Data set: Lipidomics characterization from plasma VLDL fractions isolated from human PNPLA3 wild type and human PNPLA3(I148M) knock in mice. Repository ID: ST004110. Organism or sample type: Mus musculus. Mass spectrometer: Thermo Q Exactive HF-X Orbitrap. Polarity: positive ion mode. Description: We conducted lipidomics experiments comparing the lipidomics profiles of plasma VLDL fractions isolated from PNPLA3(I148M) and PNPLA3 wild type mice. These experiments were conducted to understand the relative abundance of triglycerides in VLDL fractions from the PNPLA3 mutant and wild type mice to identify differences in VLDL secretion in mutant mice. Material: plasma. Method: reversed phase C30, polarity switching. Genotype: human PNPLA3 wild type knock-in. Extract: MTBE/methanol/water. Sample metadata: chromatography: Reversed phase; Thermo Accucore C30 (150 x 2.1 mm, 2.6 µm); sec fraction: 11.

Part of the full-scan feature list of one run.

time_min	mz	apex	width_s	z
21.15	897.841	1.0e6	5	-
21.15	986.908	9.6e5	5	1
21.15	377.326	7.8e5	369	-
21.15	224.965	6.8e5	13	-
21.15	393.333	4.8e5	18	-
21.17	828.793	2.0e7	6	-
21.17	834.754	1.6e7	7	1
21.17	570.547	4.6e6	6	1
21.17	207.445	2.9e6	6	2
21.17	920.811	1.8e6	5	1
21.17	207.696	1.5e6	6	-
21.17	896.842	9.1e5	6	-
21.17	827.787	5.7e5	6	-
21.18	380.337	1.0e6	392	-
21.19	822.755	5.0e6	6	1
21.19	424.363	1.1e6	272	-
21.19	246.128	5.6e5	377	-
21.21	900.801	1.2e8	6	1
21.21	971.839	7.6e6	6	1
21.21	905.757	5.0e6	6	1
21.21	366.321	3.2e6	428	-
21.21	225.195	1.1e6	6	-
21.21	943.837	9.7e5	7	-
21.21	953.828	8.8e5	5	-
21.21	333.300	7.5e5	29	-
21.21	225.446	7.3e5	6	-
21.21	967.842	7.3e5	5	-
21.21	921.732	5.4e5	6	-
21.21	225.453	5.3e5	7	-
21.22	681.651	4.9e6	362	-
21.22	225.202	7.8e5	6	-
21.22	306.272	5.8e5	14	-
21.24	874.787	3.2e8	6	1
21.24	945.824	2.2e7	6	1
21.24	218.691	2.7e6	7	2
21.24	895.716	1.6e6	8	1
21.24	930.814	1.3e6	7	1
21.24	875.689	1.2e6	5	-
21.24	916.832	1.0e6	5	-
21.24	875.870	9.3e5	4	-
21.24	408.368	6.9e5	249	-
21.24	796.740	5.5e5	7	-
21.25	879.742	1.4e7	8	1
21.25	218.698	2.6e6	6	2
21.25	917.829	1.9e6	6	1
21.25	601.519	1.7e6	7	1
21.25	218.942	1.5e6	7	-
21.25	218.949	1.5e6	6	-
21.25	941.830	1.4e6	6	1
21.25	575.504	1.3e6	7	1
21.25	577.519	1.1e6	7	1
21.27	1031.899	8.7e5	5	1
21.27	790.687	7.4e5	255	-
21.27	747.524	5.4e5	139	-
21.27	665.598	5.2e5	12	-
21.28	848.771	4.5e7	5	1
21.28	919.807	2.7e6	6	1
21.28	250.988	1.1e6	523	-
21.28	997.855	6.9e5	6	-
21.30	926.817	9.5e6	6	1
21.30	853.727	2.9e6	5	1
21.30	785.671	6.7e5	6	-
21.30	931.773	5.5e5	6	1
21.36	723.662	9.1e5	6	1
21.36	355.282	7.8e5	19	-
21.37	976.834	6.4e5	6	1
21.40	862.787	4.3e6	5	1
21.40	867.742	6.0e5	6	1
21.41	952.832	1.6e6	12	1
21.43	950.818	2.0e6	6	1
21.44	836.771	1.3e6	6	1
21.44	914.818	1.1e6	6	1
21.44	721.586	9.2e5	85	-
21.47	924.803	1.6e6	6	1
21.47	893.758	4.9e5	6	1
21.49	888.803	4.0e6	6	1
21.49	810.755	4.7e5	6	1
21.50	722.590	5.0e5	85	-
21.50	413.266	4.8e5	84	-
21.52	215.125	7.2e5	85	-
21.56	723.661	8.2e5	6	1
21.56	369.351	6.6e5	5	-
21.58	907.773	3.8e6	5	1
21.59	902.818	5.9e7	7	1
21.59	926.818	6.9e6	6	1
21.59	973.855	3.1e6	7	1
21.59	225.699	5.7e5	7	-
21.61	319.173	5.1e5	71	-
21.62	947.839	1.3e7	6	1
21.62	603.535	1.5e6	6	1
21.62	219.202	1.4e6	6	2
21.62	219.446	1.2e6	6	-
21.62	227.114	9.2e5	407	-
21.62	877.705	8.4e5	6	-
21.62	219.453	8.2e5	6	-
21.62	918.847	6.4e5	4	-
21.62	997.814	5.6e5	7	-
21.62	281.136	5.2e5	252	-
21.63	876.803	2.1e8	6	1
21.63	881.757	1.1e7	6	1
